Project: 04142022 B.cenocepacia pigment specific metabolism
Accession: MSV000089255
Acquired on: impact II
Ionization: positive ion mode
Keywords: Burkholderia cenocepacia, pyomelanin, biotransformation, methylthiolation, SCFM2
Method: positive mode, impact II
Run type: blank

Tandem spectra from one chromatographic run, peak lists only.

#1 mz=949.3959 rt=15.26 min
strong (>30%): 949.3936
weak (<5%): 946.8855 946.3845 155.0704 947.3901 385.1481 381.1494

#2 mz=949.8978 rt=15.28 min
strong (>30%): 949.8947
weak (<5%): 946.8832 155.0689 367.1367 946.3799 471.1825 854.3483 453.1701 69.0329

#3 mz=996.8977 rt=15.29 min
strong (>30%): 996.8961
medium (5-30%): 155.0698 241.1069 994.8821 994.3859 995.3799 993.8945 960.8854 475.1535 867.8388 824.3229
weak (<5%): 327.1428

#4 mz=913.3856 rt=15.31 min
strong (>30%): 913.3820
weak (<5%): 155.0698

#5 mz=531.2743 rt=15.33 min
strong (>30%): 119.0853
medium (5-30%): 133.0646 120.0886 531.2741
weak (<5%): 263.1267 135.0810

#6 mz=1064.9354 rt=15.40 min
strong (>30%): 1064.9370
weak (<5%): 155.0699 1061.9448 1062.4451 1062.9468 557.2216 539.2114 453.1732 471.1862 625.2485 1061.4274 69.0331

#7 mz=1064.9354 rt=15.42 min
strong (>30%): 1064.9352
weak (<5%): 155.0698 1062.4343 1061.9277 1062.9468 539.2106 453.1751 1061.4258 471.1851 557.2198 69.0330 625.2443 367.1346 385.1455

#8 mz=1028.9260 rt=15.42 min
strong (>30%): 1028.9253
weak (<5%): 1026.4272 1025.9153 155.0706 1026.9164 1025.4149 471.1868

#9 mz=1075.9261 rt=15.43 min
strong (>30%): 1075.9260
medium (5-30%): 1073.4192 1073.9137 1072.9207
weak (<5%): 1039.4170 1074.4150 1072.4203 1039.9178 903.3516 475.1566 1032.4081 1040.4186 389.1209 946.8701

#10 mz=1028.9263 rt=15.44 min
strong (>30%): 1028.9243
weak (<5%): 155.0704 1025.9213 1026.4271 1026.9347 1025.4104 539.2080 471.1850 557.2211 453.1745 69.0330 385.1451 625.2490 553.2248

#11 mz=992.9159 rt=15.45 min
strong (>30%): 992.9138
weak (<5%): 989.9147 155.0709 990.4055 989.4037

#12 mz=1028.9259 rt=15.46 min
strong (>30%): 1028.9250
weak (<5%): 1025.9233 155.0705 1026.4259 453.1734 1026.9327 1025.4144 471.1812 367.1361 539.2094 557.2216 69.0331 625.2484 385.1446

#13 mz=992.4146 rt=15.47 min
strong (>30%): 992.4122
weak (<5%): 989.9080 990.4115 989.4023 155.0704 990.9128 471.1860 385.1481 381.1522

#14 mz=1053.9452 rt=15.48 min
strong (>30%): 155.0700
medium (5-30%): 1053.9451 69.0328 241.1074 259.1186 156.0748

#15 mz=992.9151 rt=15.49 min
strong (>30%): 992.9141
weak (<5%): 989.9082 990.4155 155.0698 453.1720 990.9246 989.4040 471.1857 367.1356 69.0324 467.1899 539.2102 553.2255

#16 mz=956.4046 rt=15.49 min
strong (>30%): 956.4020
weak (<5%): 953.9067

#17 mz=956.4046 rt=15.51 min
strong (>30%): 956.4006
weak (<5%): 155.0692 953.3913 385.1472 467.1859

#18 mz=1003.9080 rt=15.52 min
strong (>30%): 1003.9061
medium (5-30%): 155.0701 1001.3903 1001.8877 241.1058 960.3795
weak (<5%): 874.3467

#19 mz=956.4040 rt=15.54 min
strong (>30%): 956.4014
weak (<5%): 155.0708

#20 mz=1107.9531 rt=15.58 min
strong (>30%): 1107.9529
weak (<5%): 1104.9482 155.0707

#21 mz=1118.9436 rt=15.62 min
strong (>30%): 1118.9436
medium (5-30%): 797.3164 797.8197 1116.4384 1116.9335 798.3209 1115.9330 659.2867
weak (<5%): 1117.4281 990.3929

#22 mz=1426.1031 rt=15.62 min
strong (>30%): 1107.9534 1107.4515 1108.4535 1108.9568
medium (5-30%): 1109.4581
weak (<5%): 1109.9596

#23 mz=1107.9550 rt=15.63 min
strong (>30%): 1107.9531
weak (<5%): 1104.9475 155.0707 1105.4528

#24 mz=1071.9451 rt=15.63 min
strong (>30%): 1071.9429
weak (<5%): 433.3759 155.0698 1068.9415

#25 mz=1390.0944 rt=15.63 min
strong (>30%): 1071.9435 1071.4412 1072.4448
medium (5-30%): 1072.9465 1073.4460
weak (<5%): 1073.9504 1068.9393

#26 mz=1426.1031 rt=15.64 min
strong (>30%): 1107.9528 1107.4509 1108.4548
medium (5-30%): 1108.9565 1109.4562
weak (<5%): 1109.9580

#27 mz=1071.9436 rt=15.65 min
strong (>30%): 1071.9432
weak (<5%): 155.0703 1068.9388

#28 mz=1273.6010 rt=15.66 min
strong (>30%): 637.3043 1273.6003 581.2421 638.3076
medium (5-30%): 582.2463 639.3114

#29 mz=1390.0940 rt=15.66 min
strong (>30%): 1071.9426 1071.4404 1072.4440
medium (5-30%): 1072.9459 1073.4462
weak (<5%): 1073.9469

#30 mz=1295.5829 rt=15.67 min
strong (>30%): 659.2873 1295.5839 660.2913
medium (5-30%): 977.9370 977.4360 978.4398 661.2953
weak (<5%): 978.9394

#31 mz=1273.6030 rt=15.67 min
strong (>30%): 637.3050 1273.6012 638.3089
medium (5-30%): 581.2431 639.3115
weak (<5%): 582.2463

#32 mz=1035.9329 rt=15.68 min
strong (>30%): 1035.9333
weak (<5%): 155.0706

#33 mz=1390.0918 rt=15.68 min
strong (>30%): 1071.9427 1071.4415 1072.4441
medium (5-30%): 1072.9457 1073.4502

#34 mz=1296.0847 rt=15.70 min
strong (>30%): 659.2875 660.2907
medium (5-30%): 1296.0862 977.9369 977.4347 978.4388 661.2946
weak (<5%): 978.9427

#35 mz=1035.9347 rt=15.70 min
strong (>30%): 1035.9338 1035.4314 1036.4347

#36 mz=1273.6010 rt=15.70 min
strong (>30%): 637.3051 1273.5999 638.3087
medium (5-30%): 581.2427 639.3116
weak (<5%): 582.2466

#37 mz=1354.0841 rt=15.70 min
strong (>30%): 1035.9331 1035.4308 1036.4346
medium (5-30%): 1036.9353 1037.4397

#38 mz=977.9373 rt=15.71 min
strong (>30%): 659.2866 977.9365 660.2906
medium (5-30%): 155.0700 661.2940

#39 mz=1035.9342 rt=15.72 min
strong (>30%): 1035.9321
weak (<5%): 1032.9374 155.0699 453.1715

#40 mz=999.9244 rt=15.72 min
strong (>30%): 999.9221
weak (<5%): 659.2859 365.3044 996.9268 660.2960 155.0702 467.1907

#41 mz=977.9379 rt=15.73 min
strong (>30%): 659.2864 977.9362 660.2894
medium (5-30%): 155.0700 661.2942
weak (<5%): 169.0857

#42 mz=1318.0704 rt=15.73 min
strong (>30%): 999.9224 999.4202 1000.4245
medium (5-30%): 1000.9250 1001.4252
weak (<5%): 1001.9298

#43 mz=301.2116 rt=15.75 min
strong (>30%): 301.2120
medium (5-30%): 301.1423

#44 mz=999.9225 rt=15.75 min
strong (>30%): 999.9216
weak (<5%): 365.3016 659.2871 155.0689

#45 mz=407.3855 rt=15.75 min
strong (>30%): 407.3844 250.1776
medium (5-30%): 221.1747 351.3236 295.2610 81.0184 266.1722 236.1619 352.3258 94.0263
weak (<5%): 178.1194 206.1522 239.1953 197.1748

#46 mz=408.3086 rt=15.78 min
strong (>30%): 250.1780 221.1747 351.3242 81.0183
medium (5-30%): 295.2598 266.1726 94.0258 222.1788 236.1631 251.1813 352.3272 206.1513 178.1196 406.2943

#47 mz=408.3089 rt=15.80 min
strong (>30%): 250.1781 221.1749 351.3227 81.0180 295.2603
medium (5-30%): 266.1716 94.0259 251.1816 236.1609 362.3017 352.3251 406.2921 222.1796 178.1189

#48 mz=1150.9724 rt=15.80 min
strong (>30%): 1150.9719
weak (<5%): 1148.4786 155.0704 1147.9792 539.2094

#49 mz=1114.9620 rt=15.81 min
strong (>30%): 1114.9612
weak (<5%): 1111.9657 1112.4668 155.0706 1112.9756

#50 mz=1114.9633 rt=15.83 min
strong (>30%): 1114.9608
weak (<5%): 155.0695 1112.4713 1111.9667 539.2093 1112.9810 625.2449 471.1819 453.1720

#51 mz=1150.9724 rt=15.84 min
strong (>30%): 1150.9717
weak (<5%): 155.0701

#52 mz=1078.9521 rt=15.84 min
strong (>30%): 1078.9502
weak (<5%): 1076.4663 155.0699 1075.9484

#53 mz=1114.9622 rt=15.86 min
strong (>30%): 1114.9607
weak (<5%): 1111.9678 155.0704 1112.4742

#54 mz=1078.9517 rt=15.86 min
strong (>30%): 1078.9504
weak (<5%): 1075.9470 1076.4614 155.0703 1076.9639

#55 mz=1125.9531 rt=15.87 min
strong (>30%): 1125.9529
medium (5-30%): 1123.9412 1123.4395 1124.4379 1089.9413 1089.4390 1122.9506 155.0694 1090.4409
weak (<5%): 1122.4454 953.3748 996.3928 996.8959 241.1078

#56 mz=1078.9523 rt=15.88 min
strong (>30%): 1078.9513
weak (<5%): 1076.4716 155.0711 1075.9572 453.1758

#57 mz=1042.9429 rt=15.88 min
strong (>30%): 1042.9410
weak (<5%): 1039.9417

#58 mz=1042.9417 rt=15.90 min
strong (>30%): 1042.9408
weak (<5%): 1039.9349 155.0697

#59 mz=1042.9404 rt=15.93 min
strong (>30%): 1042.9403 1042.4380

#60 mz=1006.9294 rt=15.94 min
strong (>30%): 1006.9295 1006.4272

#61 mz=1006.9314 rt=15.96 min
strong (>30%): 1006.9293 1006.4273

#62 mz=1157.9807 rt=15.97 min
strong (>30%): 1157.9807 1157.4790

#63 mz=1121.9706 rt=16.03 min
strong (>30%): 1121.9692
weak (<5%): 155.0706 1118.9668 1119.4702

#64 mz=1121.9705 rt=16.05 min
strong (>30%): 1121.9700
weak (<5%): 1118.9698 155.0701 1119.9803

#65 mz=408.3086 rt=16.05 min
strong (>30%): 250.1779 221.1751 81.0183
medium (5-30%): 94.0263 266.1730 236.1628 178.1202 251.1811 206.1511 222.1779 220.1678 164.1041 108.0415 150.0895

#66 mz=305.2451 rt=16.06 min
strong (>30%): 305.2448
medium (5-30%): 305.1575 304.2606

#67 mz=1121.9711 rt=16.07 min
strong (>30%): 1121.9690
weak (<5%): 1119.4825 1118.9641 155.0693

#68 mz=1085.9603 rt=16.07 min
strong (>30%): 1085.9581
weak (<5%): 1082.9572 155.0706

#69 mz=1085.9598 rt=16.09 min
strong (>30%): 1085.9575
weak (<5%): 1083.4567 553.2247

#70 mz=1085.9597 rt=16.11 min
strong (>30%): 1085.9580
weak (<5%): 1082.9613

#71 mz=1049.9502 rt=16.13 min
strong (>30%): 1049.9475
weak (<5%): 155.0708

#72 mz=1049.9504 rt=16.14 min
strong (>30%): 1049.9474
weak (<5%): 155.0696

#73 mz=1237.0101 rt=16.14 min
strong (>30%): 1237.0082 1236.5083 1237.5098

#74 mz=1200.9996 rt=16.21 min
strong (>30%): 1200.9998 1200.4990

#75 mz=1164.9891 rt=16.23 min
strong (>30%): 1164.9872
weak (<5%): 1162.4790 1161.6443 1162.0000 1161.3878 1161.8975 155.0693

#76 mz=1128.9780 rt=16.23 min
strong (>30%): 1128.9774
weak (<5%): 155.0690

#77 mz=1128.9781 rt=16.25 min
strong (>30%): 1128.9766
weak (<5%): 1126.4966 155.0692

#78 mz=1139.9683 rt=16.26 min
strong (>30%): 1139.9696
medium (5-30%): 155.0699
weak (<5%): 241.1070 1136.9597

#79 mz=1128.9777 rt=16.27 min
strong (>30%): 1128.9755
weak (<5%): 155.0706

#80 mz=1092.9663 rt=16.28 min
strong (>30%): 1092.9662 1092.4648

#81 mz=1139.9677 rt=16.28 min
strong (>30%): 1139.9691
medium (5-30%): 1137.9609 155.0692
weak (<5%): 1136.9539

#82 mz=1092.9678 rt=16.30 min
strong (>30%): 1092.9653
weak (<5%): 155.0716

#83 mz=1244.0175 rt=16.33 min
strong (>30%): 1244.0164 1243.5155

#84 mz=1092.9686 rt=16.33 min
strong (>30%): 1092.9667 1092.4644 1093.4680

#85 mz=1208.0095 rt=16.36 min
strong (>30%): 1208.0079 1207.5057 1208.5094

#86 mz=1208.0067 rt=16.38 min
strong (>30%): 1208.0059 1207.5042 1208.5067

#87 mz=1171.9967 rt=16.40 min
strong (>30%): 1171.9943 1171.4927 1172.4952

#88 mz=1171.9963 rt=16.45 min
strong (>30%): 1171.9951 1171.4916

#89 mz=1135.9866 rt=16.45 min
strong (>30%): 1135.9846 1135.4818 1136.4863

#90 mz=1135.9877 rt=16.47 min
strong (>30%): 1135.9851 1135.4825 1136.4866

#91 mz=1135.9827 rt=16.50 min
strong (>30%): 1135.9841 1135.4824
